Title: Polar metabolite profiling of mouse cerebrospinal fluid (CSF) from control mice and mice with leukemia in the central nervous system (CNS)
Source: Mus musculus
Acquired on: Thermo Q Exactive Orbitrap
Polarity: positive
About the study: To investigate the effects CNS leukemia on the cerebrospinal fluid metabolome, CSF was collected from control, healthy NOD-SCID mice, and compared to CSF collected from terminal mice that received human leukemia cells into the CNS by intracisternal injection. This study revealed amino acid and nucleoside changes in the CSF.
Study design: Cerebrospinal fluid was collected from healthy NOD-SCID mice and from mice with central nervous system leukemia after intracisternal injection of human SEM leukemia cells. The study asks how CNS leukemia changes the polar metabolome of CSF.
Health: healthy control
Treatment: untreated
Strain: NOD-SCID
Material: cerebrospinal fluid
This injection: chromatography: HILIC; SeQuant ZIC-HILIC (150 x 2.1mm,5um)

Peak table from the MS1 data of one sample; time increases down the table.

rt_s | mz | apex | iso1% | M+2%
210 | 154.061 | 9.6e5 | - | -
210 | 114.067 | 5.9e5 | - | -
210 | 243.133 | 5.0e5 | - | -
210 | 106.086 | 4.5e5 | - | -
210 | 184.181 | 2.8e5 | - | -
210 | 263.069 | 2.3e5 | - | -
212 | 120.068 | 1.0e6 | - | -
212 | 478.952 | 9.3e5 | - | -
212 | 185.159 | 5.6e5 | - | -
212 | 175.107 | 3.6e5 | - | -
212 | 166.107 | 2.9e5 | - | -
212 | 185.076 | 2.8e5 | - | -
212 | 323.087 | 2.5e5 | - | -
212 | 269.160 | 2.3e5 | - | -
212 | 249.144 | 2.3e5 | - | -
213 | 221.092 | 2.5e6 | - | -
213 | 109.076 | 2.3e6 | - | -
213 | 113.066 | 2.1e6 | - | -
213 | 193.078 | 1.8e6 | 12 | -
213 | 101.071 | 1.7e6 | - | -
213 | 186.089 | 1.7e6 | - | -
213 | 172.096 | 1.6e6 | - | -
213 | 169.060 | 1.5e6 | - | -
213 | 222.097 | 1.4e6 | - | -
213 | 271.109 | 1.3e6 | 17 | -
213 | 188.091 | 1.3e6 | - | -
213 | 377.162 | 1.1e6 | 19 | -
213 | 255.170 | 1.1e6 | - | -
213 | 211.088 | 9.7e5 | - | -
213 | 286.103 | 6.9e5 | - | -
213 | 258.096 | 5.7e5 | - | -
213 | 112.112 | 5.1e5 | - | -
213 | 170.044 | 4.8e5 | - | -
213 | 476.003 | 4.7e5 | - | -
213 | 305.170 | 4.6e5 | - | -
213 | 329.097 | 3.7e5 | - | -
213 | 131.070 | 3.2e5 | - | -
213 | 210.092 | 3.1e5 | - | -
213 | 376.165 | 3.0e5 | - | -
213 | 910.847 | 3.0e5 | - | -
213 | 137.034 | 2.8e5 | - | -
213 | 905.891 | 2.7e5 | - | -
213 | 266.670 | 2.3e5 | - | -
213 | 154.073 | 2.2e5 | - | -
215 | 257.112 | 2.2e6 | 12 | -
215 | 111.044 | 2.1e6 | - | -
215 | 297.107 | 1.7e6 | 19 | -
215 | 289.065 | 9.1e5 | - | -
215 | 185.103 | 6.6e5 | - | -
215 | 311.086 | 6.4e5 | - | -
215 | 190.155 | 5.9e5 | - | -
215 | 192.081 | 5.4e5 | - | -
215 | 298.091 | 5.4e5 | - | -
215 | 305.141 | 5.2e5 | - | -
215 | 422.976 | 5.0e5 | - | -
215 | 387.055 | 4.3e5 | - | -
215 | 238.071 | 4.0e5 | - | -
215 | 185.109 | 3.5e5 | - | -
215 | 216.019 | 3.4e5 | - | -
215 | 218.186 | 3.4e5 | - | -
215 | 288.069 | 2.8e5 | - | -
215 | 415.114 | 2.7e5 | - | -
216 | 114.068 | 2.4e6 | - | -
216 | 100.076 | 1.0e6 | - | -
216 | 878.875 | 9.4e5 | 41 | 37
216 | 113.076 | 7.8e5 | - | -
216 | 123.040 | 3.6e5 | - | -
216 | 347.192 | 2.5e5 | - | -
216 | 289.091 | 2.5e5 | - | -
216 | 344.227 | 2.4e5 | - | -
218 | 288.693 | 1.9e6 | - | -
218 | 185.161 | 4.5e5 | - | -
218 | 151.061 | 3.8e5 | - | -
218 | 352.214 | 3.3e5 | - | -
218 | 112.050 | 3.3e5 | - | -
218 | 412.126 | 3.0e5 | - | -
218 | 113.081 | 2.6e5 | - | -
218 | 159.149 | 2.4e5 | - | -
218 | 205.118 | 2.3e5 | - | -
219 | 256.081 | 9.5e5 | - | -
219 | 245.065 | 4.8e5 | - | -
219 | 82.052 | 2.9e5 | - | -
219 | 263.075 | 2.5e5 | - | -
219 | 302.086 | 2.0e5 | - | -
221 | 113.075 | 2.6e6 | - | -
221 | 113.074 | 1.6e6 | - | -
221 | 232.154 | 1.3e6 | - | -
221 | 113.102 | 1.1e6 | - | -
221 | 145.072 | 8.0e5 | - | -
221 | 199.079 | 6.1e5 | - | -
221 | 113.077 | 4.7e5 | - | -
221 | 156.077 | 4.5e5 | - | -
221 | 127.091 | 4.1e5 | - | -
221 | 336.164 | 2.7e5 | - | -
221 | 86.096 | 2.5e5 | - | -
221 | 548.009 | 2.3e5 | - | -
221 | 377.144 | 2.3e5 | - | -
223 | 466.906 | 2.5e6 | 20 | 18
223 | 113.066 | 1.9e6 | - | -
223 | 323.103 | 1.2e6 | - | -
